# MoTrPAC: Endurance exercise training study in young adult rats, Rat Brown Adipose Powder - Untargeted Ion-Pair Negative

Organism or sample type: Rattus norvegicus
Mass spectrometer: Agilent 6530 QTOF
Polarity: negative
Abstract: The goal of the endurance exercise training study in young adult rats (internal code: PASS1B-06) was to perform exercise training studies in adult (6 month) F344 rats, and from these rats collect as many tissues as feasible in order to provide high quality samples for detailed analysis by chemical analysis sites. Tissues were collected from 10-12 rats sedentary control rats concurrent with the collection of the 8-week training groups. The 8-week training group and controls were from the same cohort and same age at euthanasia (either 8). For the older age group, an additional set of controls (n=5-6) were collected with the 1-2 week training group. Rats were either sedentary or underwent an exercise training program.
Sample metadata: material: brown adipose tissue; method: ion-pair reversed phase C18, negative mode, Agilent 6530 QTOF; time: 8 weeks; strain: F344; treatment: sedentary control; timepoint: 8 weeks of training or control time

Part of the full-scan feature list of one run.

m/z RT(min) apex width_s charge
352.021 1.43 3.0e3 4 -
346.057 1.43 2.8e3 21 -
406.149 1.43 2.6e3 4 -
605.116 1.43 2.5e3 4 -
313.011 1.43 2.4e3 9 -
506.144 1.43 2.3e3 7 -
332.039 1.43 2.1e3 13 -
474.140 1.43 2.1e3 4 -
982.993 1.43 2.1e3 52 -
474.068 1.43 2.0e3 5 -
279.074 1.44 9.3e3 10 1
173.010 1.44 6.7e3 12 -
331.119 1.44 4.6e3 8 -
611.144 1.44 3.9e3 6 1
418.135 1.44 3.5e3 9 -
292.034 1.44 3.3e3 12 -
412.117 1.44 3.2e3 6 -
260.149 1.44 3.2e3 9 -
142.999 1.44 2.9e3 10 -
129.019 1.44 2.5e3 11 -
395.014 1.44 2.4e3 10 -
336.136 1.44 2.4e3 7 -
436.058 1.44 2.3e3 13 -
255.133 1.46 7.5e3 8 -
343.162 1.46 4.6e3 5 -
355.060 1.46 4.4e3 10 -
296.136 1.46 4.3e3 9 -
413.122 1.46 4.1e3 6 -
226.084 1.46 3.7e3 6 -
431.094 1.46 2.9e3 8 -
494.122 1.46 2.4e3 8 -
274.061 1.48 8.0e3 11 1
198.075 1.48 7.1e3 12 -
356.065 1.48 4.7e3 11 -
99.010 1.48 4.1e3 9 -
232.013 1.48 2.5e3 10 -
442.073 1.48 2.3e3 12 -
437.063 1.48 2.2e3 10 -
383.058 1.48 2.1e3 10 -
456.040 1.49 2.5e3 10 -
438.067 1.49 2.4e3 10 -
377.043 1.49 2.3e3 11 -
459.046 1.51 2.6e3 15 -
458.040 1.51 2.0e3 9 -
669.144 1.54 2.1e3 7 -
304.019 1.56 2.0e3 10 -
298.002 1.58 2.9e3 15 -
486.079 1.58 2.8e3 14 -
627.098 1.58 2.7e3 15 -
222.015 1.59 4.9e3 15 -
281.031 1.61 6.1e3 8 -
790.099 1.61 2.0e3 13 -
444.032 1.63 5.6e3 10 -
466.014 1.63 4.1e3 10 -
378.999 1.63 4.0e3 8 -
239.938 1.63 2.8e3 6 -
419.959 1.63 2.7e3 10 -
460.002 1.63 2.7e3 17 -
768.115 1.63 2.4e3 9 -
542.002 1.63 2.2e3 8 -
319.983 1.64 8.6e3 11 -
383.097 1.64 5.6e3 6 -
400.981 1.64 4.8e3 35 -
601.017 1.64 2.5e3 7 -
385.014 1.64 2.3e3 15 -
461.002 1.64 2.3e3 12 -
607.037 1.64 2.2e3 10 -
615.089 1.64 2.2e3 5 -
318.983 1.64 2.2e3 18 -
337.956 1.66 2.7e3 11 -
422.965 1.66 2.4e3 12 -
495.946 1.66 2.3e3 20 -
474.139 1.66 2.0e3 6 -
401.986 1.68 5.5e3 12 -
352.020 1.68 3.5e3 8 -
255.953 1.68 2.9e3 13 -
333.120 1.68 2.5e3 6 -
477.973 1.68 2.0e3 13 -
326.001 1.69 3.5e3 20 -
577.947 1.69 2.1e3 12 1
483.989 1.71 2.9e3 24 -
308.967 1.71 2.8e3 9 -
395.973 1.71 2.0e3 21 -
245.031 1.73 4.0e3 5 -
269.009 1.73 3.1e3 9 -
390.969 1.73 2.5e3 9 -
351.014 1.73 2.5e3 9 -
286.985 1.73 2.1e3 7 -
282.053 1.74 3.6e3 6 -
193.023 1.74 3.1e3 8 -
393.049 1.74 2.2e3 10 -
358.038 1.74 2.1e3 4 -
211.002 1.76 5.7e3 14 -
311.046 1.76 3.7e3 9 -
195.998 1.76 2.8e3 8 -
469.031 1.76 2.4e3 16 -
472.972 1.76 2.0e3 16 -
476.057 1.78 3.8e3 9 -
328.108 1.78 2.4e3 10 -
512.026 1.78 2.3e3 9 -
647.997 1.78 2.2e3 9 -
653.026 1.78 2.2e3 9 -
116.972 1.78 2.1e3 28 -
481.992 1.79 4.3e3 15 -
401.079 1.79 3.2e3 7 -
263.985 1.79 3.1e3 9 -
413.035 1.79 3.0e3 6 -
565.993 1.79 3.0e3 17 -
571.019 1.79 2.8e3 9 -
483.083 1.79 2.5e3 8 -
415.036 1.79 2.4e3 11 -
553.049 1.79 2.3e3 9 -
523.979 1.79 2.1e3 11 -
573.022 1.79 2.1e3 9 -
652.015 1.79 2.0e3 8 -
375.135 1.81 9.6e3 7 1
470.039 1.81 8.2e3 10 1
477.066 1.81 7.9e3 7 1
395.062 1.81 7.5e3 7 -
563.997 1.81 5.4e3 11 -
559.069 1.81 5.0e3 8 1
394.053 1.81 4.0e3 10 -
495.038 1.81 3.8e3 8 -
566.095 1.81 2.6e3 5 -
641.073 1.81 2.4e3 8 -
287.962 1.81 2.1e3 7 -
665.971 1.81 2.0e3 6 -
488.012 1.83 8.2e3 9 1
406.009 1.83 5.8e3 9 -
324.006 1.83 5.2e3 10 -
570.014 1.83 4.5e3 9 -
312.050 1.83 4.5e3 9 -
464.021 1.83 4.4e3 10 1
546.025 1.83 4.4e3 10 -
233.022 1.83 3.9e3 9 -
577.041 1.83 3.5e3 9 -
408.005 1.83 3.4e3 12 -
572.013 1.83 2.8e3 8 -
628.027 1.83 2.6e3 11 -
497.036 1.83 2.2e3 9 -
579.040 1.83 2.2e3 7 -
659.045 1.83 2.1e3 8 -
552.043 1.84 5.0e3 9 -
646.001 1.84 3.7e3 11 -
605.981 1.84 2.5e3 10 -
286.104 1.84 2.5e3 9 -
506.006 1.84 2.4e3 13 -
634.044 1.84 2.2e3 9 -
143.992 1.86 4.9e3 17 -
61.989 1.86 3.9e3 27 -
588.010 1.86 2.0e3 15 -
587.003 1.88 2.3e3 17 -
494.940 1.88 2.3e3 29 -
480.985 1.91 9.5e3 20 -
316.979 1.91 7.9e3 29 -
236.972 1.91 6.0e3 33 -
146.966 1.91 3.5e3 25 -
505.000 1.91 3.2e3 21 -
658.946 1.91 3.0e3 17 -
616.923 1.91 3.0e3 10 -
650.928 1.91 2.4e3 21 -
557.975 1.91 2.3e3 18 -
644.989 1.91 2.3e3 24 -
734.924 1.91 2.3e3 16 -
422.998 1.93 4.4e3 18 -
434.951 1.93 4.2e3 19 -
318.976 1.93 3.4e3 21 -
518.952 1.93 2.6e3 22 1
352.947 1.93 2.5e3 17 -
368.921 1.93 2.2e3 26 -
632.893 1.93 2.2e3 17 -
559.970 1.93 2.0e3 18 -
398.982 1.94 9.5e3 26 1
305.023 1.94 3.9e3 20 -
580.985 1.94 3.9e3 17 -
640.969 1.94 3.4e3 20 1
218.007 1.94 2.9e3 22 -
550.891 1.94 2.9e3 17 -
232.870 1.94 2.7e3 22 -
564.989 1.94 2.5e3 23 -
450.924 1.94 2.3e3 27 -
708.890 1.94 2.0e3 4 -
638.974 1.96 6.7e3 18 -
516.955 1.96 5.1e3 17 -
614.927 1.96 3.0e3 15 -
714.895 1.96 2.2e3 10 -
556.971 1.98 1.0e4 20 -
498.983 1.98 5.4e3 17 -
703.003 1.98 3.1e3 17 -
378.908 1.98 3.1e3 16 -
410.951 1.98 2.4e3 8 -
436.947 1.98 2.2e3 24 -
514.957 1.98 2.0e3 13 -
600.955 1.98 2.0e3 14 -
476.966 1.99 4.3e3 22 1
403.021 1.99 3.3e3 14 -
572.963 1.99 3.3e3 7 -
508.938 1.99 3.0e3 12 -
732.932 1.99 2.8e3 17 -
374.929 1.99 2.7e3 13 -
